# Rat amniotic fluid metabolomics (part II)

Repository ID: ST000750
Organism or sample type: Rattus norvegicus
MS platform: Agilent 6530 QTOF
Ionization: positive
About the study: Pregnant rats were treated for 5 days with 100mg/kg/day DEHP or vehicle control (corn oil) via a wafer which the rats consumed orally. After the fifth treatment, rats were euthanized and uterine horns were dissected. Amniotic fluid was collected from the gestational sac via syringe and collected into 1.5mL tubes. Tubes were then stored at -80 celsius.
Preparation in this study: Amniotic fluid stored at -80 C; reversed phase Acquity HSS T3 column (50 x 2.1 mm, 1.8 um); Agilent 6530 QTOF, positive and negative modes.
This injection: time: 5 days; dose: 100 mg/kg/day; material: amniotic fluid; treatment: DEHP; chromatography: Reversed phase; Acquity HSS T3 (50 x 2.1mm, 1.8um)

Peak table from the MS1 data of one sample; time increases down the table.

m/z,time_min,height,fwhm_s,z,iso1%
126.085,2.21,2.7e3,4,-,-
245.149,2.25,4.4e3,15,-,-
97.970,2.25,3.4e3,45,-,-
174.991,2.25,1.9e3,16,-,-
143.036,2.25,1.8e3,17,-,-
241.154,2.26,2.8e3,8,1,23
161.019,2.26,2.8e3,14,-,-
142.965,2.28,3.5e3,44,-,-
226.108,2.28,2.6e3,4,-,-
203.053,2.29,2.6e3,30,-,-
185.040,2.30,2.1e3,10,-,-
217.153,2.31,2.0e3,9,-,-
144.101,2.32,3.1e3,8,-,-
158.003,2.34,4.7e3,45,-,-
126.981,2.35,4.3e3,43,-,-
133.102,2.35,1.9e3,4,-,-
172.977,2.35,9.7e3,44,-,-
298.116,2.35,2.2e3,5,-,-
143.960,2.35,1.9e3,29,-,-
182.985,2.36,4.7e3,45,-,-
175.084,2.42,2.9e3,10,-,-
239.048,2.43,1.8e3,4,-,-
251.005,2.44,1.8e3,8,-,-
923.020,2.45,1.8e3,9,-,-
572.118,2.48,4.3e3,7,1,38
584.147,2.48,3.5e3,7,1,40
550.141,2.48,2.6e3,6,1,38
714.218,2.48,2.1e3,6,-,-
265.975,2.48,1.9e3,9,-,-
484.596,2.48,1.9e3,6,-,-
331.131,2.49,6.0e3,6,1,27
107.017,2.49,4.8e3,8,-,-
759.187,2.49,3.4e3,6,1,46
550.135,2.49,2.5e3,7,1,39
571.114,2.49,2.2e3,6,-,-
685.262,2.49,2.1e3,6,1,47
594.106,2.49,2.0e3,6,-,-
540.178,2.49,1.8e3,7,-,-
578.132,2.50,9.3e3,6,1,30
397.079,2.50,6.2e3,6,1,20
148.041,2.50,5.7e3,8,-,-
737.202,2.50,3.0e3,6,1,47
467.054,2.50,2.3e3,8,-,-
575.122,2.50,2.2e3,4,-,-
462.610,2.50,2.2e3,6,-,-
542.161,2.50,2.0e3,5,-,-
123.002,2.50,1.9e3,8,-,-
451.621,2.50,4.2e3,6,2,50
765.202,2.50,4.2e3,6,1,51
204.005,2.51,4.2e3,9,-,-
93.039,2.51,2.1e3,8,-,-
320.062,2.53,5.5e3,6,1,16
298.082,2.53,3.1e3,5,-,-
298.079,2.54,3.4e3,9,-,-
237.051,2.55,4.5e3,10,-,-
126.949,2.56,3.7e3,4,-,-
221.056,2.56,3.1e3,3,-,-
178.088,2.56,2.4e3,11,-,-
147.077,2.56,2.3e3,14,-,-
128.037,2.56,2.0e3,10,-,-
157.970,2.57,3.7e3,4,-,-
72.053,2.57,2.9e3,5,-,-
116.038,2.57,2.5e3,11,-,-
139.090,2.57,2.1e3,3,-,-
195.107,2.62,2.1e3,3,-,-
129.974,2.64,1.8e3,4,-,-
157.999,2.65,4.9e3,3,-,-
182.980,2.65,4.6e3,3,-,-
223.084,2.65,2.5e3,6,-,-
221.093,2.67,4.9e3,3,-,-
116.029,2.67,1.9e3,55,-,-
86.097,2.68,7.3e3,33,1,9
202.144,2.68,3.0e3,3,1,17
118.086,2.69,5.2e3,53,-,-
72.081,2.69,3.4e3,39,-,-
126.982,2.70,5.2e3,4,-,-
129.978,2.70,2.0e3,7,-,-
130.003,2.70,1.8e3,8,-,-
130.085,2.70,1.8e3,21,-,-
142.967,2.71,3.0e3,4,-,-
195.112,2.71,2.4e3,6,-,-
143.998,2.71,2.2e3,8,-,-
132.004,2.75,3.2e3,42,-,-
161.539,2.75,2.6e3,5,-,-
265.080,2.76,4.9e3,9,-,-
127.049,2.76,4.1e3,5,-,-
128.069,2.76,2.0e3,11,-,-
254.135,2.78,2.1e3,9,-,-
168.064,2.79,2.2e3,7,-,-
145.041,2.79,2.1e3,11,-,-
115.958,2.79,2.0e3,21,-,-
157.083,2.80,3.3e3,7,-,-
211.107,2.80,2.7e3,9,-,-
228.156,2.80,2.4e3,10,-,-
250.094,2.82,4.7e3,5,-,-
169.096,2.83,5.9e3,8,-,-
147.112,2.83,2.1e3,33,-,-
227.655,2.84,8.3e3,15,1,5
199.107,2.84,4.6e3,8,1,16
151.037,2.84,1.9e3,16,-,-
328.140,2.85,5.8e3,8,1,19
158.003,2.86,5.0e3,22,-,-
194.117,2.86,4.3e3,60,-,-
144.987,2.86,1.8e3,30,-,-
182.985,2.87,4.9e3,55,-,-
295.132,2.87,2.0e3,4,-,-
295.129,2.88,2.3e3,16,-,-
203.034,2.90,2.3e3,7,-,-
143.995,2.90,2.1e3,11,-,-
267.078,2.91,2.1e3,8,1,21
61.009,2.91,2.1e3,14,-,-
189.124,2.92,2.4e3,11,-,-
145.040,2.93,1.8e3,18,-,-
136.041,2.93,1.8e3,8,-,-
187.040,2.95,7.4e3,5,-,-
170.988,2.95,1.8e3,37,-,-
191.079,2.96,3.3e3,7,-,-
143.999,2.96,2.0e3,4,-,-
249.010,2.96,2.0e3,6,-,-
167.085,2.96,1.8e3,13,-,-
116.070,2.97,2.8e3,125,-,-
146.117,2.97,2.5e3,6,-,-
140.068,2.98,2.5e3,28,-,-
144.101,2.98,1.8e3,9,-,-
227.138,2.99,4.4e3,9,-,-
326.146,3.00,2.2e3,6,-,-
264.084,3.01,2.6e3,6,-,-
188.568,3.01,2.1e3,4,-,-
158.007,3.03,4.6e3,7,-,-
283.122,3.03,3.2e3,7,-,-
244.107,3.03,2.8e3,7,-,-
151.041,3.05,2.1e3,7,-,-
130.083,3.05,1.8e3,6,-,-
171.063,3.08,4.5e3,5,-,-
129.979,3.08,2.3e3,13,-,-
196.095,3.10,2.7e3,7,-,-
419.183,3.14,3.0e3,5,1,25
146.118,3.15,7.6e3,6,-,-
100.113,3.16,2.2e3,6,-,-
142.063,3.17,1.9e3,9,-,-
155.118,3.22,2.3e3,6,-,-
520.176,3.24,6.0e3,5,1,26
156.046,3.26,2.1e3,6,-,-
279.082,3.26,2.0e3,4,-,-
264.083,3.28,5.3e3,14,-,-
120.532,3.28,4.2e3,12,-,-
158.032,3.28,3.4e3,12,-,-
131.533,3.28,2.5e3,14,-,-
367.621,3.28,2.4e3,10,-,-
151.048,3.28,2.3e3,12,-,-
202.108,3.29,7.9e3,12,1,14
90.056,3.29,5.8e3,5,-,-
111.526,3.29,5.1e3,13,-,-
290.083,3.29,3.6e3,13,-,-
492.142,3.29,3.5e3,4,-,-
315.064,3.29,3.4e3,13,-,-
696.286,3.29,3.3e3,4,1,29
481.171,3.29,2.5e3,5,1,27
740.250,3.29,2.3e3,11,1,35
115.540,3.29,2.2e3,13,-,-
384.116,3.30,8.5e3,7,1,19
299.092,3.30,7.3e3,15,1,17
499.159,3.30,5.8e3,13,1,25
493.149,3.30,5.0e3,4,1,27
734.233,3.30,3.9e3,9,1,34
319.036,3.30,3.2e3,12,1,34
184.097,3.30,2.7e3,8,-,-
274.039,3.30,2.1e3,9,1,17
718.266,3.30,2.1e3,9,1,30
464.206,3.30,1.8e3,4,-,-
130.537,3.30,2.7e3,13,-,-
241.089,3.30,2.1e3,5,-,-
359.188,3.31,2.7e3,14,-,-
301.067,3.34,5.7e3,3,-,-
151.041,3.34,1.8e3,3,-,-
279.131,3.35,2.8e3,6,-,-
140.069,3.35,1.9e3,6,-,-
279.134,3.39,3.0e3,8,-,-
184.993,3.41,1.8e3,8,-,-
219.054,3.43,3.4e3,5,-,-
100.112,3.45,6.8e3,6,-,-
97.970,3.45,3.3e3,152,-,-
147.117,3.45,2.8e3,5,-,-
193.094,3.45,2.7e3,7,-,-
170.988,3.46,1.9e3,14,-,-
126.982,3.47,5.3e3,49,-,-
143.995,3.48,2.4e3,9,-,-
140.070,3.49,1.8e3,5,-,-
61.008,3.50,2.5e3,12,-,-
203.029,3.50,2.4e3,12,-,-
278.057,3.53,3.6e3,5,-,-
256.076,3.55,3.7e3,6,-,-
245.050,3.55,2.4e3,7,1,21
147.109,3.56,2.1e3,13,-,-
122.027,3.56,1.9e3,5,-,-
675.202,3.56,1.8e3,7,1,58
217.105,3.57,7.2e3,8,-,-
431.170,3.58,6.0e3,7,1,33
144.080,3.58,5.1e3,7,-,-
197.128,3.58,4.3e3,6,-,-
145.078,3.58,2.8e3,7,-,-
131.064,3.58,2.8e3,7,-,-
196.098,3.58,2.6e3,6,-,-
247.128,3.58,2.3e3,13,-,-
147.060,3.59,6.1e3,7,1,11
651.225,3.59,4.6e3,6,1,65
447.136,3.59,3.5e3,7,1,38
656.220,3.59,2.3e3,5,-,-
170.059,3.59,2.0e3,7,-,-
289.050,3.60,8.5e3,7,-,-
161.085,3.60,6.8e3,7,-,-
653.220,3.60,6.1e3,6,1,57
243.053,3.60,5.1e3,7,-,-
291.046,3.60,3.5e3,7,-,-
143.070,3.60,2.8e3,9,-,-
160.090,3.60,2.6e3,7,-,-
221.093,3.60,2.0e3,4,-,-
130.066,3.60,5.5e3,7,-,-
133.080,3.60,3.6e3,6,-,-
249.062,3.60,2.2e3,7,-,-
190.194,3.60,2.1e3,6,-,-
312.131,3.65,6.1e3,9,-,-
334.113,3.65,9.3e3,4,1,22
132.102,3.65,9.1e3,94,-,-
175.118,3.65,1.9e3,5,-,-
384.115,3.66,8.8e3,4,1,18
129.979,3.66,2.4e3,22,-,-
460.194,3.68,2.1e3,5,-,-
194.110,3.69,4.3e3,3,-,-
140.070,3.71,2.7e3,8,-,-
89.531,3.72,3.4e3,5,-,-
181.084,3.73,1.9e3,6,-,-
98.536,3.73,1.8e3,5,-,-
201.045,3.74,3.2e3,3,-,-
234.082,3.75,1.9e3,13,-,-
197.129,3.75,2.3e3,7,-,-
59.050,3.77,4.1e3,6,-,-
219.054,3.78,7.4e3,5,1,12
107.542,3.78,2.1e3,5,-,-
130.002,3.80,2.0e3,13,-,-
184.996,3.80,1.8e3,6,-,-
143.998,3.81,2.9e3,20,-,-
111.010,3.83,1.8e3,14,-,-
128.071,3.83,1.8e3,68,-,-
131.523,3.85,2.2e3,8,-,-
461.213,3.87,4.2e3,3,-,-
376.195,3.89,3.7e3,4,-,-
151.037,3.90,2.1e3,53,-,-
185.128,3.91,4.5e3,7,-,-
143.959,3.91,2.2e3,96,-,-
153.138,3.93,4.0e3,5,-,-
158.003,3.96,5.4e3,126,-,-
304.151,3.96,1.9e3,21,1,28
184.996,4.00,1.8e3,3,-,-
96.962,4.01,2.1e3,96,-,-
145.042,4.01,1.9e3,19,-,-
178.084,4.02,1.9e3,5,-,-
229.155,4.03,2.3e3,4,-,-
184.993,4.03,1.9e3,4,-,-
178.122,4.05,2.2e3,60,-,-
229.152,4.08,3.2e3,12,-,-
181.087,4.08,2.8e3,6,-,-
130.003,4.09,2.1e3,10,-,-
229.154,4.10,3.0e3,10,-,-
143.035,4.10,1.9e3,44,-,-
187.093,4.11,2.5e3,5,-,-
158.998,4.12,1.9e3,10,-,-
166.086,4.13,3.2e3,30,-,-
127.984,4.14,2.0e3,7,-,-
217.095,4.15,5.0e3,6,-,-
236.128,4.16,4.9e3,5,1,21
178.122,4.17,1.9e3,10,-,-
139.073,4.18,2.5e3,5,-,-
158.995,4.18,2.4e3,38,-,-
171.111,4.19,1.8e3,4,-,-
296.136,4.22,5.0e3,4,-,-
224.096,4.22,1.8e3,5,-,-
61.008,4.23,1.9e3,8,-,-
182.079,4.24,3.1e3,11,-,-
115.076,4.27,3.2e3,8,-,-
220.120,4.30,2.8e3,6,-,-
215.023,4.31,4.5e3,10,-,-
143.999,4.31,2.5e3,6,-,-
175.033,4.31,4.5e3,7,-,-
251.072,4.32,5.0e3,6,-,-
281.114,4.32,2.7e3,12,-,-
226.016,4.32,2.0e3,11,-,-
135.102,4.34,1.8e3,5,-,-
166.085,4.36,2.3e3,22,-,-
144.000,4.36,2.2e3,4,-,-
158.117,4.37,7.1e3,5,1,16
146.064,4.39,2.0e3,3,-,-
225.108,4.42,4.4e3,4,1,23
247.084,4.42,3.7e3,5,-,-
247.173,4.44,2.9e3,7,-,-
311.128,4.47,3.0e3,4,1,26
117.549,4.47,2.9e3,6,-,-
239.071,4.47,2.6e3,4,-,-
97.037,4.48,5.5e3,5,-,-
229.155,4.49,4.0e3,13,-,-
178.120,4.51,1.9e3,10,-,-
333.696,4.51,2.7e3,15,-,-
132.004,4.55,3.5e3,112,-,-
127.985,4.56,1.9e3,75,-,-
151.036,4.57,2.3e3,11,-,-
128.985,4.57,1.9e3,21,-,-
248.119,4.58,3.0e3,8,-,-
143.035,4.58,1.8e3,18,-,-
178.123,4.62,2.0e3,36,-,-
184.996,4.65,1.8e3,19,-,-
164.070,4.66,3.7e3,5,1,13
186.055,4.66,2.3e3,4,-,-
136.066,4.67,2.8e3,5,-,-
129.983,4.70,3.2e3,9,-,-
242.063,4.70,2.6e3,12,1,23
257.035,4.71,2.8e3,6,-,-
153.031,4.71,2.2e3,8,-,-
168.011,4.71,2.0e3,7,-,-
251.071,4.71,8.7e3,6,1,15
215.023,4.71,7.8e3,10,-,-
226.016,4.71,3.4e3,8,-,-
267.043,4.71,2.6e3,4,-,-
216.064,4.71,1.9e3,7,-,-
175.034,4.72,7.4e3,7,-,-
189.530,4.72,3.0e3,6,-,-
321.062,4.72,2.3e3,4,1,22
216.060,4.72,1.9e3,6,-,-
147.503,4.74,1.8e3,13,-,-
181.085,4.77,2.1e3,6,-,-
202.049,4.78,2.6e3,9,-,-
180.099,4.78,2.3e3,9,-,-
166.076,4.79,2.0e3,4,-,-
261.132,4.84,8.6e3,6,1,12
239.149,4.84,1.9e3,6,-,-
130.159,4.86,2.3e3,5,1,17
129.984,4.87,2.9e3,7,-,-
143.106,4.87,2.4e3,10,-,-
158.998,4.89,2.1e3,44,-,-
85.043,4.89,1.8e3,6,-,-
190.050,4.90,5.6e3,10,-,-
143.034,4.91,2.6e3,23,-,-
229.064,4.93,4.2e3,4,-,-
144.986,4.93,1.8e3,48,-,-
174.054,4.94,2.3e3,5,-,-
142.966,4.95,3.7e3,135,-,-
174.057,4.96,2.6e3,6,-,-
134.040,4.96,2.0e3,53,-,-
129.979,4.96,2.8e3,4,-,-
151.036,4.97,2.2e3,16,-,-
130.002,4.97,2.0e3,4,-,-
170.989,4.97,1.9e3,41,-,-
256.116,4.98,2.1e3,9,-,-
126.984,4.99,7.0e3,101,-,-
234.133,4.99,4.3e3,8,-,-
143.998,4.99,3.1e3,34,-,-
281.101,5.01,6.3e3,5,1,16
277.134,5.02,3.9e3,4,1,21
184.998,5.02,1.8e3,3,-,-
158.996,5.05,2.4e3,10,-,-
166.086,5.06,2.6e3,15,-,-
130.002,5.08,2.2e3,7,-,-
197.079,5.09,1.8e3,5,-,-
305.157,5.13,3.3e3,5,1,16
116.028,5.14,2.1e3,93,-,-
149.003,5.15,1.8e3,16,-,-
259.089,5.16,3.4e3,6,-,-
143.996,5.16,3.3e3,4,-,-
129.983,5.16,3.1e3,5,-,-
127.986,5.17,2.2e3,36,-,-
194.118,5.18,3.9e3,89,-,-
151.043,5.20,2.0e3,6,-,-
85.049,5.20,1.8e3,3,-,-
129.991,5.21,3.3e3,14,-,-
185.004,5.21,1.9e3,5,-,-
144.008,5.22,2.8e3,7,-,-
115.966,5.22,1.8e3,16,-,-
264.130,5.23,4.8e3,4,1,19
211.153,5.23,2.1e3,4,-,-
261.134,5.24,4.2e3,4,-,-
116.077,5.24,1.9e3,4,-,-
170.999,5.24,1.8e3,4,-,-
143.968,5.25,2.1e3,12,-,-
161.071,5.28,2.3e3,5,-,-
93.055,5.30,7.3e3,7,-,-
274.083,5.30,3.2e3,7,-,-
218.036,5.31,2.1e3,6,-,-
273.076,5.31,5.0e3,7,-,-
273.144,5.32,1.8e3,4,-,-
136.052,5.34,2.0e3,3,-,-
144.008,5.38,2.5e3,3,-,-
167.021,5.39,9.3e3,16,-,-
96.969,5.39,1.9e3,15,-,-
126.993,5.40,7.5e3,15,-,-
158.012,5.41,4.6e3,16,-,-
142.975,5.41,3.2e3,14,-,-
178.128,5.41,2.0e3,6,-,-
72.089,5.41,1.8e3,13,-,-
185.008,5.41,1.8e3,6,-,-
181.091,5.43,4.3e3,5,1,14
251.056,5.43,2.4e3,5,-,-
